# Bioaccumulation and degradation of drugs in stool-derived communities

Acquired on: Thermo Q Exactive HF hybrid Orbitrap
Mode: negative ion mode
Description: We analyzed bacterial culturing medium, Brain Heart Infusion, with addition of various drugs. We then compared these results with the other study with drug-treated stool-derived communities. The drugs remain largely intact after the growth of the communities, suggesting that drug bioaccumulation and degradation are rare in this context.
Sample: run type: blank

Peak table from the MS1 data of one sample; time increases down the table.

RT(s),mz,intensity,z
97,299.0322,3.2e4,-
97,186.1130,2.9e4,-
97,209.0849,4.2e4,-
97,391.0228,3.6e4,-
97,379.0400,3.3e4,-
97,463.0222,3.3e4,-
97,252.9939,3.0e4,-
98,265.8774,1.1e5,-
98,164.0159,4.2e4,-
98,108.0446,4.1e4,-
98,383.0346,3.5e4,-
98,145.0074,3.2e4,-
98,389.0247,2.9e4,-
98,140.9962,2.8e4,-
98,255.0874,2.6e4,-
98,425.0252,2.2e4,-
98,443.0353,3.1e4,-
98,383.0507,2.6e4,-
99,415.0407,3.1e4,-
99,162.0165,3.0e4,-
99,187.9284,2.6e4,-
99,139.0004,2.6e4,-
99,465.0190,2.5e4,-
99,202.9975,4.6e4,-
99,98.9060,3.4e4,-
99,201.0177,2.4e4,-
99,421.0318,2.2e4,-
99,361.0120,4.3e4,-
99,126.9042,3.1e4,-
99,243.0067,2.9e4,-
99,190.0505,2.7e4,-
99,201.1241,2.6e4,-
99,433.0121,2.6e4,-
100,189.0400,8.8e4,-
100,399.0458,2.4e4,-
100,216.8767,7.9e4,-
100,155.0119,4.3e4,-
100,146.9702,4.3e4,-
100,61.9962,3.7e4,-
100,241.8988,3.3e4,-
100,407.0340,3.3e4,-
100,293.0064,3.1e4,-
100,231.0873,3.0e4,-
100,289.9367,2.8e4,-
100,419.0159,2.7e4,-
100,198.9539,2.6e4,-
100,373.0319,2.6e4,-
100,153.0299,5.5e4,-
100,166.0504,3.4e4,-
100,429.0194,2.8e4,-
100,493.0321,2.7e4,-
100,409.0133,2.5e4,-
101,252.9805,7.0e4,-
101,341.8358,4.0e4,-
101,329.0056,3.1e4,-
101,409.0500,2.7e4,-
101,275.9061,5.8e4,-
101,131.0706,4.0e4,-
101,155.8735,2.8e4,-
101,261.0180,3.1e4,-
102,140.9853,2.4e5,-
102,272.8829,5.0e4,-
102,224.9085,4.3e4,-
102,61.9784,3.3e4,-
102,454.8286,3.0e4,-
102,168.8865,2.8e4,-
102,292.8964,2.8e4,-
102,89.9249,2.5e4,-
102,252.9941,2.4e4,-
102,212.9105,2.4e4,-
102,206.9884,2.1e4,-
102,267.8744,3.2e4,-
102,156.0296,2.4e4,-
103,351.0450,3.0e4,-
103,283.0016,2.7e4,-
103,461.0260,2.5e4,-
103,411.0455,2.1e4,-
103,128.0083,6.2e4,-
103,463.0227,2.7e4,-
103,377.0242,2.5e4,-
103,325.9372,2.5e4,-
103,401.0063,2.3e4,-
103,145.9410,1.0e5,-
103,94.9797,5.8e4,-
103,181.0114,3.1e4,-
103,327.8591,2.8e4,-
103,297.0182,2.7e4,-
103,477.0380,2.4e4,-
103,451.0398,2.4e4,-
103,145.0864,2.4e4,-
103,68.9959,2.1e4,-
103,361.0322,2.1e4,-
104,163.9282,7.0e4,-
104,269.0227,4.0e4,-
104,309.0199,3.4e4,-
104,194.0817,3.3e4,-
104,375.8446,2.9e4,-
104,183.0070,2.6e4,-
104,164.0671,2.1e4,-
104,194.9051,7.3e4,-
104,334.9970,3.4e4,-
104,265.0305,3.2e4,-
104,379.0398,3.1e4,-
104,337.8610,2.7e4,-
104,375.0099,2.1e4,-
104,318.9758,8.9e4,-
104,190.8793,5.6e4,-
104,312.0951,3.7e4,-
104,427.0407,3.0e4,-
104,263.0348,2.7e4,-
104,186.1130,2.4e4,-
104,235.9083,2.4e4,-
104,159.0849,2.4e4,-
105,188.9840,3.3e4,-
105,298.9181,3.1e4,-
105,150.9151,2.6e4,-
105,359.0163,2.6e4,-
105,409.0129,2.0e4,-
105,207.9183,2.4e5,-
105,190.9782,5.1e4,-
105,404.8460,2.9e4,-
105,264.9920,2.8e4,-
105,133.9910,2.8e4,-
105,389.0257,2.8e4,-
105,250.8842,2.5e4,-
105,139.0005,2.1e4,-
105,115.0697,3.1e4,-
105,386.9634,2.4e4,-
105,137.9905,3.4e4,-
105,365.0073,3.0e4,-
105,190.0505,2.9e4,-
105,124.9542,2.5e4,-
106,105.0164,4.7e4,-
106,477.0377,2.7e4,-
106,431.0332,2.5e4,-
106,368.9997,2.4e4,-
106,130.0502,1.9e5,-
106,191.9278,5.2e4,-
106,185.0024,2.5e4,-
106,281.0052,3.0e4,-
106,157.0694,2.8e4,-
106,379.0225,2.8e4,-
106,98.9549,2.8e4,-
106,119.0535,2.5e4,-
106,104.0200,2.5e4,-
106,210.8837,2.4e4,-
106,109.0287,2.3e4,-
106,127.0029,2.2e4,-
107,110.0239,4.4e4,-
107,241.0329,4.2e4,-
107,238.9130,5.0e4,-
107,134.0135,4.3e4,-
107,141.0299,4.2e4,-
107,88.0079,3.7e4,-
107,431.0160,3.6e4,-
107,164.0347,3.4e4,-
107,163.0143,3.0e4,-
107,437.0242,2.9e4,-
107,145.0864,2.6e4,-
107,461.0259,2.5e4,-
107,417.0369,2.1e4,-
107,187.0608,9.2e4,-
107,142.9782,4.9e4,-
107,240.9251,4.4e4,-
107,256.9206,3.1e4,-
107,111.0081,3.1e4,-
107,107.0121,3.1e4,-
107,200.9496,3.0e4,-
107,145.0074,2.8e4,-
107,244.9595,2.6e4,-
107,325.0307,2.4e4,-
107,334.8636,4.2e4,-
108,89.0043,1.1e5,-
108,338.8405,4.6e4,-
108,454.8291,3.5e4,-
108,61.0093,3.5e4,-
108,343.0214,3.1e4,-
108,335.8621,3.1e4,-
108,184.9926,2.8e4,-
108,307.0195,2.4e4,-
108,109.0098,4.6e4,-
108,192.9325,3.4e4,-
108,377.0440,2.9e4,-
108,89.9248,2.3e4,-
108,342.8355,4.2e4,-
108,294.8306,2.9e4,-
108,198.9539,2.9e4,-
109,285.1262,4.9e4,-
109,307.8560,4.9e4,-
109,61.9788,2.8e4,-
109,126.0301,2.8e4,-
109,203.0134,2.7e4,-
109,206.9882,2.7e4,-
109,463.0225,2.6e4,-
109,345.0183,2.3e4,-
109,203.1595,1.6e5,-
109,404.8462,3.4e4,-
109,98.9060,3.0e4,-
109,337.8614,2.8e4,-
109,265.1481,2.8e4,-
